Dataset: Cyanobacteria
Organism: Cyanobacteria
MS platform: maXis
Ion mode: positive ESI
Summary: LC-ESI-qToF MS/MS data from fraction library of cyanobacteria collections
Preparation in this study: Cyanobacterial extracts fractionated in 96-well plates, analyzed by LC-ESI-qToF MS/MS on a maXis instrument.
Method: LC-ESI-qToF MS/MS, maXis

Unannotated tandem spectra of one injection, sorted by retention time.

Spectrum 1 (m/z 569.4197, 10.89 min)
```
(569.415 9999)
(313.177 4733)
(566.407 3403)
(362.918 2695)
(567.406 2517)
(226.954 1880)
(343.220 1560)
(311.162 1383)
(567.320 1294)
(158.966 1277)
(567.628 1205)
(314.181 1099)
(294.932 1028)
(566.925 1028)
```

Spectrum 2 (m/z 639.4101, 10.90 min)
```
(639.408 9999)
(449.317 1208)
(637.472 1158)
(569.308 1006)
(636.404 1006)
(362.923 956)
(383.180 939)
(159.122 872)
(207.130 872)
(226.958 856)
(311.296 822)
(173.152 806)
(122.109 788)
(244.172 788)
```

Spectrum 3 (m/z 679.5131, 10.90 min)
```
(393.260 9999)
(352.254 4799)
(677.477 4492)
(679.512 3938)
(323.217 3261)
(252.876 3047)
(677.392 2646)
(339.187 2215)
(676.491 2153)
(394.262 2062)
(472.955 1784)
(634.484 1784)
(507.216 1754)
(545.461 1754)
```

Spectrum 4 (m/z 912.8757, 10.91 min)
```
(494.563 9999)
(495.400 4028)
(495.564 3510)
(496.401 2181)
(480.549 1177)
(522.598 778)
(248.116 659)
(297.100 637)
(491.360 605)
(270.079 572)
(335.105 561)
(491.401 551)
(226.948 540)
(496.577 540)
```

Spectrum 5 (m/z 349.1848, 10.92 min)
```
(349.183 9999)
(151.096 546)
(171.084 462)
(347.181 451)
(279.085 441)
(347.121 430)
(340.952 409)
(347.254 273)
```

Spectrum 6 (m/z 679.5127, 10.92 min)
```
(393.260 9999)
(394.262 8163)
(679.515 7782)
(169.048 3557)
(506.400 2281)
(677.484 1811)
(675.471 1722)
(677.432 1655)
(676.501 1633)
(465.321 1611)
(352.265 1566)
(505.383 1521)
(613.344 1387)
(507.453 1297)
```

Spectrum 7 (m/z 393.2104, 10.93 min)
```
(393.209 9999)
(261.155 1005)
(391.386 888)
(390.178 854)
(391.212 854)
(249.104 821)
(123.116 770)
(149.022 737)
(265.136 704)
(227.197 670)
(377.266 670)
(391.106 670)
(391.172 670)
(184.883 637)
```

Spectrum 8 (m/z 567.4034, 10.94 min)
```
(362.926 9999)
(567.404 9716)
(226.951 8866)
(430.913 5346)
(564.429 3889)
(294.937 3752)
(565.429 3640)
(313.173 3127)
(311.161 2051)
(565.355 2020)
(564.602 950)
(564.363 869)
(265.964 844)
(314.180 794)
```

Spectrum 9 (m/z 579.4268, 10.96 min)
```
(579.421 9999)
(577.440 3672)
(561.412 1277)
(536.575 1248)
(576.364 1019)
(539.314 947)
(137.067 933)
(537.564 933)
(521.375 904)
(107.085 861)
(350.184 803)
(509.959 774)
(201.136 760)
(421.288 746)
```

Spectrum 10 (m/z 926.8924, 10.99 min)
```
(494.564 9999)
(495.568 3054)
(495.401 1352)
(496.578 1172)
(496.401 657)
(173.097 506)
(455.308 469)
(522.591 453)
(305.189 438)
(265.974 431)
(363.170 423)
(169.039 408)
(275.166 408)
(509.360 401)
```

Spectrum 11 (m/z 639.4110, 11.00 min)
```
(639.406 9999)
(637.379 1756)
(637.436 1330)
(569.316 1133)
(475.364 1001)
(407.202 969)
(189.970 952)
(370.266 936)
(284.270 837)
(620.673 821)
(200.952 804)
(511.321 771)
(188.039 756)
(200.098 756)
```

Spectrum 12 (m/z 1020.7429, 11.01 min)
```
(1016.714 9999)
(1017.714 7001)
(1015.704 3806)
(1020.741 3593)
(1018.713 2367)
(689.479 1183)
(703.464 1066)
(686.457 799)
(335.239 714)
(522.598 693)
(707.490 640)
(708.497 640)
(441.240 629)
(663.366 597)
```

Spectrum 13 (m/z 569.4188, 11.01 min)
```
(569.415 9999)
(158.964 2729)
(312.161 2383)
(226.949 2296)
(311.157 1235)
(363.931 1218)
(362.927 1183)
(567.400 1044)
(313.163 991)
(567.488 991)
(430.941 939)
(566.446 939)
(226.994 922)
(163.111 852)
```

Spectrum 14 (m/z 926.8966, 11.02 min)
```
(494.562 9999)
(495.566 3413)
(495.397 1723)
(496.577 1116)
(491.406 989)
(522.598 817)
(496.403 753)
(509.422 708)
(794.483 699)
(498.059 617)
(705.438 581)
(923.597 508)
(303.171 481)
(379.160 481)
```

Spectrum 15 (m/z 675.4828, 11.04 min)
```
(675.479 9999)
(673.495 2301)
(335.183 2015)
(672.478 1048)
(391.200 740)
(171.066 672)
(673.455 672)
(197.982 649)
(438.491 638)
(255.138 626)
(337.109 581)
(615.485 558)
(291.303 547)
(317.164 547)
```

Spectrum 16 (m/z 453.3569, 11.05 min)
```
(453.354 9999)
(393.200 527)
(436.500 383)
(394.412 339)
(364.161 332)
(404.184 310)
(451.413 310)
(451.747 310)
(278.262 289)
(414.298 289)
(332.331 281)
(214.222 274)
(311.163 274)
(315.154 274)
```

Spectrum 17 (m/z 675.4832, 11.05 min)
```
(675.480 9999)
(335.180 2092)
(673.491 815)
(391.214 583)
(336.180 543)
(671.479 477)
(672.495 457)
(355.282 450)
(672.442 444)
(499.336 404)
(397.287 397)
(221.973 384)
(549.368 384)
(369.142 364)
```

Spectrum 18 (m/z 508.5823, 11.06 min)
```
(508.580 9999)
(437.358 870)
(256.301 497)
(286.755 379)
(506.526 379)
(270.319 367)
(505.419 367)
(421.204 342)
(506.473 336)
(349.205 323)
(439.128 311)
(353.312 305)
(167.073 292)
(505.143 292)
```

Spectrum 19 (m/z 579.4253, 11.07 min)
```
(579.423 9999)
(577.404 145)
(313.274 123)
(576.397 111)
(465.806 109)
(577.433 109)
(323.184 99)
(454.183 96)
(391.281 94)
(453.377 92)
(289.134 89)
(508.374 89)
(379.916 87)
(463.957 87)
```

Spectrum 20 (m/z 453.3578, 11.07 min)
```
(453.359 9999)
(198.150 469)
(203.089 420)
(409.357 420)
(450.238 411)
(450.509 403)
(451.203 395)
(320.188 370)
(393.216 362)
(315.158 354)
(451.517 354)
(282.321 346)
(337.262 346)
(451.384 337)
```

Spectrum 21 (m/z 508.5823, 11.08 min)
```
(508.580 9999)
(438.368 496)
(446.349 248)
(506.525 248)
(139.067 238)
(460.218 238)
(270.315 234)
(437.361 234)
(478.090 234)
(361.685 229)
(283.318 224)
(255.141 214)
(318.797 214)
(469.336 209)
```

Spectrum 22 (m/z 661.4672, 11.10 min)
```
(661.465 9999)
(349.198 537)
(659.477 237)
(350.208 167)
(646.469 160)
(659.377 158)
(658.395 131)
(659.560 130)
(362.924 105)
(405.227 103)
(591.395 97)
(658.471 96)
(381.193 89)
(448.285 88)
```

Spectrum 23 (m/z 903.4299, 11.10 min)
```
(903.428 9999)
(226.952 356)
(362.919 352)
(491.399 317)
(280.145 290)
(523.602 266)
(901.533 235)
(522.602 231)
(901.670 231)
(281.145 219)
(702.867 219)
(711.533 207)
(899.560 207)
(395.129 204)
```

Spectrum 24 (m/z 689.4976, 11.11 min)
```
(689.490 9999)
(686.540 1924)
(349.195 1712)
(520.404 1416)
(687.518 1395)
(291.158 1352)
(340.204 1332)
(309.169 1289)
(685.541 1268)
(496.743 1226)
(445.328 1205)
(442.882 1184)
(686.459 1099)
(190.100 1057)
```

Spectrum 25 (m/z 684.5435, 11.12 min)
```
(684.537 9999)
(589.442 4257)
(277.179 2246)
(590.440 1969)
(607.455 1062)
(400.271 1051)
(349.197 929)
(313.274 840)
(184.075 796)
(621.467 774)
(608.439 708)
(681.469 697)
(267.146 652)
(115.052 630)
```

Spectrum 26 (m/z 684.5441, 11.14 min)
```
(684.540 9999)
(589.450 3742)
(313.271 2103)
(590.451 1788)
(607.456 1577)
(226.949 1009)
(277.181 768)
(231.173 757)
(351.220 726)
(621.465 694)
(642.481 683)
(681.473 673)
(512.401 663)
(682.493 620)
```

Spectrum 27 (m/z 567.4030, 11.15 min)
```
(567.401 9999)
(311.161 7182)
(565.441 5991)
(226.949 5112)
(362.926 3581)
(158.962 2771)
(430.919 2342)
(312.162 1711)
(294.938 1532)
(565.304 1532)
(275.196 1442)
(95.049 1418)
(565.608 1194)
(265.964 1171)
```

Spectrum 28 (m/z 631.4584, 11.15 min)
```
(631.452 9999)
(629.473 3369)
(628.457 1708)
(629.388 1064)
(341.199 920)
(331.189 842)
(226.950 820)
(627.510 776)
(282.330 732)
(430.917 721)
(158.964 710)
(629.320 710)
(233.056 654)
(629.616 610)
```

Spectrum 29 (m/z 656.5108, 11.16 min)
```
(349.196 9999)
(277.179 3418)
(589.444 3388)
(653.428 2878)
(313.269 2863)
(405.223 2444)
(249.185 1769)
(369.201 1739)
(351.215 1379)
(231.169 1349)
(590.441 1274)
(411.175 1154)
(401.220 1124)
(654.436 1124)
```

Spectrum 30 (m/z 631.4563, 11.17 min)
```
(631.453 9999)
(629.473 2942)
(628.467 1198)
(226.952 905)
(629.532 732)
(158.962 661)
(362.925 596)
(430.918 553)
(628.527 390)
(628.376 379)
(519.323 347)
(627.464 330)
(363.930 314)
(340.288 309)
```
